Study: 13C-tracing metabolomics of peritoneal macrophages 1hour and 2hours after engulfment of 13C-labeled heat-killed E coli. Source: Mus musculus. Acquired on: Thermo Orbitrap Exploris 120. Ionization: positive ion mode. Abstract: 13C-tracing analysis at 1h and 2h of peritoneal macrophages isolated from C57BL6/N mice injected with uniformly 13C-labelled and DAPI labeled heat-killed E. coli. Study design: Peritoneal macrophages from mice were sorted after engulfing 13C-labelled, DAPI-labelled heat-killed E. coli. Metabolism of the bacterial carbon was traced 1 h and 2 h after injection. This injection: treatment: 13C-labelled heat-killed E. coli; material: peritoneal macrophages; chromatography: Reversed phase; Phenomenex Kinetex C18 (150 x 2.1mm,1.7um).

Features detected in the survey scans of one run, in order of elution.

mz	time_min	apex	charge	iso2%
172.956	0.70	4.4e5	1	27
195.968	0.70	1.1e5	-	-
236.957	0.70	1.0e5	-	-
229.907	0.70	8.3e4	-	-
471.024	0.70	7.6e4	-	-
238.952	0.70	4.5e4	-	-
229.088	0.70	4.0e4	-	-
279.093	0.70	2.0e5	-	-
560.079	0.70	1.9e5	1	-
381.986	0.70	1.3e5	1	35
218.984	0.70	9.6e4	-	-
149.940	0.70	6.5e4	-	-
99.531	0.71	2.7e5	-	-
443.986	0.71	1.2e5	-	-
291.907	0.71	5.6e4	-	-
88.076	0.71	4.7e4	-	-
193.930	0.71	2.1e5	-	-
234.957	0.71	1.6e5	-	-
110.522	0.71	9.7e4	-	-
181.996	0.71	7.1e4	-	-
126.987	0.72	4.2e4	-	-
187.000	0.72	1.3e5	-	-
211.941	0.72	9.7e4	-	-
349.018	0.72	7.1e4	-	-
448.291	0.72	4.6e4	-	-
81.521	0.73	8.1e5	-	-
167.013	0.73	1.3e5	-	-
344.014	0.73	8.9e4	-	-
210.009	0.73	5.5e4	-	-
252.944	0.73	4.4e4	-	-
213.185	0.73	4.0e4	-	-
82.537	0.73	7.0e5	-	-
140.996	0.73	7.2e4	-	-
103.019	0.73	4.5e4	-	-
169.006	0.73	4.2e4	-	-
105.520	0.74	8.6e4	-	-
134.039	0.74	4.9e4	-	-
96.515	0.74	4.4e4	-	-
82.022	0.74	4.3e4	-	-
130.008	0.74	6.1e4	-	-
112.018	0.75	4.8e5	-	-
145.990	0.75	6.9e4	-	-
186.993	0.75	1.6e5	-	-
127.979	0.75	1.2e5	-	-
337.015	0.75	5.4e4	-	-
139.988	0.75	5.1e4	-	-
168.983	0.75	1.5e5	-	-
486.961	0.75	4.7e4	-	-
81.521	0.76	9.0e5	-	-
182.985	0.76	7.3e5	-	-
214.004	0.76	1.3e5	-	-
178.991	0.76	1.1e5	-	-
182.029	0.76	9.4e4	-	-
143.959	0.76	4.4e4	-	-
371.020	0.76	4.4e4	-	-
99.531	0.76	3.3e5	-	-
190.988	0.76	2.8e5	-	-
128.951	0.76	2.8e5	-	-
170.982	0.76	1.3e5	-	-
112.520	0.76	5.1e4	-	-
161.970	0.76	4.9e4	-	-
165.983	0.76	4.9e4	-	-
186.981	0.77	1.0e5	-	-
142.967	0.77	8.2e4	-	-
143.040	0.77	6.8e4	-	-
111.550	0.77	6.5e4	-	-
186.009	0.77	5.2e4	-	-
83.037	0.77	6.8e4	-	-
144.982	0.78	6.6e4	-	-
202.078	0.78	7.9e5	-	-
162.993	0.78	4.0e4	-	-
100.510	0.79	6.4e5	-	-
173.977	0.79	5.6e4	-	-
169.977	0.80	1.8e5	-	-
184.986	0.80	2.8e5	-	-
81.521	0.81	8.3e5	-	-
146.961	0.82	9.2e4	-	-
327.059	0.82	5.6e4	2	-
202.078	0.83	7.9e5	-	-
159.969	0.84	3.2e5	-	-
168.013	0.84	5.8e4	-	-
101.012	0.84	4.1e4	-	-
119.528	0.85	6.0e4	-	-
81.521	0.86	8.3e5	-	-
223.988	0.87	3.9e5	-	-
112.520	0.87	4.9e4	-	-
249.957	0.87	4.1e4	-	-
159.969	0.87	3.0e5	-	-
86.097	0.88	1.8e5	-	-
133.105	0.88	1.0e5	-	-
138.122	0.88	5.1e4	-	-
182.985	0.89	7.3e5	-	-
186.956	0.89	3.9e5	-	-
83.536	0.90	8.3e4	-	-
159.969	0.91	3.5e5	1	-
101.509	0.91	1.0e5	-	-
110.542	0.91	9.0e4	-	-
158.986	0.91	4.0e4	-	-
90.507	0.92	3.2e5	-	-
158.003	0.92	3.1e5	-	-
141.959	0.92	7.3e5	-	-
82.537	0.92	7.2e5	-	-
186.956	0.92	4.6e5	-	-
182.985	0.94	7.1e5	-	-
186.956	0.94	5.0e5	-	-
182.985	0.96	7.2e5	-	-
202.078	0.96	7.8e5	-	-
131.974	0.96	2.0e5	-	-
186.956	0.97	5.5e5	-	-
97.515	0.97	2.7e5	-	-
158.003	0.98	3.2e5	-	-
82.537	0.98	7.1e5	-	-
218.139	0.98	6.0e4	-	-
81.521	0.98	8.6e5	-	-
182.985	0.98	7.3e5	-	-
98.514	0.98	7.1e4	-	-
194.118	0.98	4.2e4	-	-
154.990	0.99	4.1e5	1	-
126.972	0.99	1.0e5	-	-
202.078	1.00	7.6e5	-	-
232.980	1.00	8.7e4	-	-
81.521	1.01	8.8e5	-	-
154.990	1.01	3.9e5	-	-
112.520	1.01	4.5e4	-	-
173.078	1.02	7.9e4	-	-
81.521	1.03	8.9e5	-	-
172.977	1.03	5.8e5	-	-
89.008	1.03	7.4e4	-	-
154.990	1.03	4.0e5	-	-
202.078	1.03	7.7e5	-	-
89.506	1.04	4.6e4	-	-
112.018	1.04	4.5e5	-	-
80.050	1.05	8.0e4	-	-
117.960	1.05	4.5e4	-	-
100.014	1.05	1.2e5	-	-
81.521	1.06	8.7e5	-	-
154.990	1.06	4.3e5	-	-
159.969	1.06	3.4e5	-	-
181.996	1.06	6.2e4	-	-
156.991	1.07	8.3e4	-	-
182.985	1.07	7.8e5	1	-
112.528	1.07	4.9e4	-	-
202.078	1.07	7.7e5	-	-
186.956	1.07	6.5e5	-	-
113.964	1.08	8.1e5	-	-
148.019	1.08	4.9e4	-	-
160.076	1.08	4.8e4	-	-
253.118	1.08	4.5e4	-	-
115.076	1.08	4.1e4	-	-
119.536	1.09	6.8e4	-	-
131.974	1.09	2.1e5	-	-
159.969	1.10	3.4e5	-	-
201.008	1.10	3.2e5	-	-
143.997	1.10	9.8e4	-	-
167.999	1.10	7.8e4	-	-
219.019	1.10	5.6e4	-	-
111.020	1.11	9.9e5	-	-
202.078	1.11	7.2e5	-	-
81.521	1.12	8.9e5	-	-
111.020	1.12	1.0e6	-	-
202.078	1.12	7.8e5	-	-
171.993	1.12	3.7e5	-	-
112.018	1.12	4.0e5	-	-
155.003	1.12	6.4e4	-	-
82.022	1.12	5.2e4	-	-
100.510	1.13	6.6e5	-	-
111.020	1.14	1.0e6	-	-
112.018	1.14	3.9e5	-	-
158.003	1.15	3.3e5	-	-
115.964	1.15	1.2e5	-	-
159.962	1.15	5.4e4	-	-
130.967	1.16	2.4e5	-	-
145.035	1.16	4.9e4	-	-
202.078	1.17	7.4e5	-	-
131.974	1.18	2.2e5	-	-
81.521	1.19	8.9e5	-	-
186.956	1.19	6.9e5	-	-
166.086	1.19	6.2e5	-	-
154.967	1.19	1.1e5	-	-
202.078	1.19	7.7e5	-	-
71.029	1.19	4.3e4	-	-
120.024	1.19	4.2e4	-	-
181.996	1.20	6.1e4	-	-
158.003	1.21	3.2e5	-	-
131.974	1.21	2.1e5	-	-
236.939	1.21	7.7e4	-	-
112.018	1.21	3.8e5	-	-
87.004	1.21	2.5e5	-	-
159.965	1.21	7.7e4	-	-
105.016	1.21	4.6e4	-	-
158.965	1.21	4.4e4	-	-
195.993	1.22	2.1e5	-	-
182.985	1.23	8.0e5	-	-
88.023	1.23	8.0e4	-	-
73.532	1.24	1.6e5	-	-
186.956	1.24	7.4e5	-	-
202.078	1.25	7.6e5	-	-
166.086	1.25	7.2e5	-	-
77.999	1.25	1.9e5	-	-
141.959	1.25	7.9e5	-	-
162.998	1.25	4.3e4	-	-
114.074	1.25	1.1e5	-	-
83.038	1.25	8.1e4	-	-
282.910	1.25	5.0e4	-	-
280.097	1.26	4.6e4	-	-
100.510	1.26	5.7e5	-	-
158.003	1.26	3.2e5	1	-
148.977	1.26	2.5e5	-	-
87.081	1.26	1.7e5	-	-
139.982	1.26	4.2e4	-	-
114.972	1.26	4.1e4	-	-
79.018	1.27	5.0e5	-	-
200.972	1.27	3.9e5	-	-
159.969	1.27	3.6e5	1	-
112.520	1.27	4.0e4	-	-
182.985	1.28	8.1e5	-	-
156.966	1.28	1.4e5	-	-
176.013	1.28	8.9e4	-	-
331.916	1.28	4.3e4	-	-
166.086	1.28	8.1e5	-	-
128.951	1.28	1.8e5	-	-
119.086	1.29	2.2e5	-	-
186.131	1.29	7.1e4	-	-
92.522	1.29	4.7e4	-	-
154.990	1.30	3.8e5	-	-
70.013	1.30	3.5e5	-	-
171.993	1.30	3.5e5	-	-
186.956	1.30	7.5e5	1	-
176.972	1.30	5.5e5	-	-
159.969	1.30	3.7e5	-	-
167.090	1.30	9.0e4	-	-
154.990	1.31	3.7e5	-	-
158.003	1.32	3.0e5	-	-
101.096	1.32	1.1e5	-	-
179.493	1.32	4.1e4	-	-
202.078	1.33	7.9e5	-	-
200.972	1.33	3.8e5	-	-
120.081	1.33	1.0e5	-	-
369.352	1.33	3.9e4	-	-
166.086	1.34	9.0e5	-	-
159.969	1.34	3.8e5	-	-
91.028	1.35	1.2e5	-	-
150.014	1.35	5.1e4	-	-
82.537	1.35	6.9e5	-	-
100.510	1.35	5.3e5	-	-
90.009	1.35	1.7e5	-	-
202.078	1.36	7.8e5	-	-
154.990	1.36	3.8e5	1	-
304.892	1.36	4.5e4	-	-
276.897	1.37	4.7e4	-	-
155.975	1.37	5.3e4	-	-
159.969	1.38	3.6e5	-	-
170.488	1.38	7.1e4	2	-
181.996	1.39	6.6e4	-	-
139.963	1.39	4.9e4	-	-
112.018	1.39	3.6e5	-	-
182.985	1.40	8.1e5	-	-
180.990	1.40	5.4e4	-	-
140.951	1.40	4.2e4	-	-
141.959	1.40	7.9e5	-	-
329.160	1.41	6.2e4	-	-
202.078	1.43	7.7e5	-	-
181.996	1.43	6.9e4	-	-
159.969	1.44	3.7e5	1	-
83.038	1.44	5.6e4	-	-
158.003	1.45	3.0e5	-	-
141.114	1.48	3.1e5	-	-
81.521	1.48	8.1e5	-	-
182.029	1.49	6.0e4	-	-
200.972	1.50	4.1e5	1	-
115.076	1.50	4.8e4	-	-
159.969	1.50	3.4e5	1	-
154.990	1.51	3.5e5	-	-
219.134	1.51	7.4e4	-	-
81.521	1.53	7.9e5	-	-
91.028	1.53	1.0e5	-	-
112.520	1.56	3.9e4	-	-
201.973	1.57	4.8e4	-	-
159.969	1.57	3.3e5	-	-
83.038	1.57	6.0e4	-	-
200.972	1.58	3.9e5	-	-
182.962	1.59	8.5e4	-	-
195.123	1.60	7.0e4	-	-
110.020	1.60	1.0e6	-	-
158.003	1.61	2.6e5	-	-
227.983	1.61	5.3e4	-	-
303.884	1.61	5.0e4	-	-
186.956	1.61	8.2e5	-	-
217.105	1.61	6.2e4	-	-
112.520	1.61	3.9e4	-	-
199.988	1.62	3.3e5	1	-
224.989	1.62	5.5e4	-	-
223.988	1.62	4.6e5	-	-
204.967	1.62	1.3e5	-	-
184.961	1.62	5.8e4	-	-
202.078	1.63	7.7e5	-	-
102.128	1.63	2.0e5	1	-
194.118	1.64	2.2e5	-	-
210.112	1.65	6.9e4	-	-
223.108	1.66	7.7e4	-	-
122.097	1.66	5.5e4	-	-
237.123	1.66	4.1e4	-	-
639.057	1.66	7.1e4	-	-
233.150	1.66	6.6e4	-	-
173.078	1.66	6.4e4	-	-
203.139	1.66	6.2e4	-	-
639.308	1.66	5.5e4	-	-
189.123	1.67	6.2e4	-	-
178.123	1.67	4.1e4	-	-
235.000	1.67	3.9e4	-	-
154.990	1.67	3.9e5	1	-
150.128	1.67	7.8e4	-	-
482.846	1.67	5.5e4	-	-
243.183	1.68	1.6e5	2	-
157.084	1.68	5.5e4	-	-
232.154	1.68	5.4e4	-	-
261.144	1.68	4.2e4	-	-
81.521	1.68	8.2e5	-	-
272.676	1.68	1.9e5	-	-
110.522	1.68	1.6e5	-	-
384.772	1.68	6.1e4	-	-
827.756	1.69	9.8e5	1	-
678.924	1.69	9.7e5	-	-
680.926	1.69	9.7e5	-	-
621.570	1.69	9.6e5	-	-
791.911	1.69	9.1e5	3	-
679.354	1.69	9.0e5	-	-
681.356	1.69	8.6e5	-	-
792.412	1.69	7.8e5	-	-
794.748	1.69	7.2e5	-	-
770.734	1.69	7.2e5	-	-
660.773	1.69	7.2e5	-	-
660.630	1.69	6.4e5	-	-
681.499	1.69	6.1e5	-	-
679.497	1.69	5.4e5	-	-
770.567	1.69	5.1e5	3	-
594.184	1.69	4.8e5	2	-
594.310	1.69	4.6e5	-	-
596.062	1.69	4.4e5	-	-
678.781	1.69	4.3e5	1	92
661.060	1.69	4.2e5	-	-
771.069	1.69	4.2e5	-	-
594.435	1.69	4.1e5	-	-
791.743	1.69	3.9e5	1	-
621.068	1.69	3.9e5	-	-
621.820	1.69	3.9e5	-	-
596.187	1.69	3.7e5	-	-
794.079	1.69	3.6e5	1	-
594.560	1.69	3.3e5	-	-
595.936	1.69	3.3e5	2	-
578.302	1.69	2.9e5	-	-
677.496	1.69	2.8e5	-	-
950.292	1.69	2.5e5	-	-
681.642	1.69	2.5e5	-	-
679.640	1.69	2.4e5	-	-
660.487	1.69	2.2e5	-	-
78.898	1.69	2.1e5	-	-
78.882	1.69	2.1e5	-	-
256.850	1.69	2.1e5	3	-
953.295	1.69	2.0e5	-	-
953.094	1.69	1.8e5	-	-
578.177	1.69	1.8e5	2	-
78.866	1.69	1.6e5	-	-
578.553	1.69	1.5e5	-	-
952.894	1.69	1.5e5	-	-
92.029	1.69	1.4e5	-	-
78.914	1.69	1.4e5	-	-
837.243	1.69	1.4e5	-	-
717.637	1.69	1.4e5	-	-
594.059	1.69	1.4e5	-	-
950.692	1.69	1.3e5	-	-
595.811	1.69	1.3e5	-	-
950.091	1.69	1.3e5	-	-
92.048	1.69	1.2e5	-	-
953.496	1.69	1.2e5	-	-
91.992	1.69	1.1e5	-	-
924.880	1.69	1.0e5	-	-
717.494	1.69	9.9e4	-	-
717.781	1.69	9.6e4	-	-
592.934	1.69	9.5e4	-	-
578.052	1.69	8.8e4	-	-
924.680	1.69	8.4e4	-	-
782.408	1.69	8.4e4	3	-
924.479	1.69	8.3e4	-	-
717.923	1.69	7.9e4	-	-
670.779	1.69	7.4e4	-	-
782.574	1.69	7.4e4	3	-
263.684	1.69	7.3e4	-	-
950.893	1.69	7.1e4	-	-
662.918	1.69	6.6e4	-	-
242.175	1.69	6.5e4	-	-
953.695	1.69	5.8e4	-	-
701.929	1.69	5.7e4	-	-
663.061	1.69	5.2e4	-	-
708.081	1.69	4.9e4	-	-
820.757	1.69	4.5e4	-	-
351.243	1.69	4.1e4	-	-
794.247	1.69	8.7e5	3	-
596.312	1.69	2.9e5	-	-
677.638	1.69	1.8e5	-	-
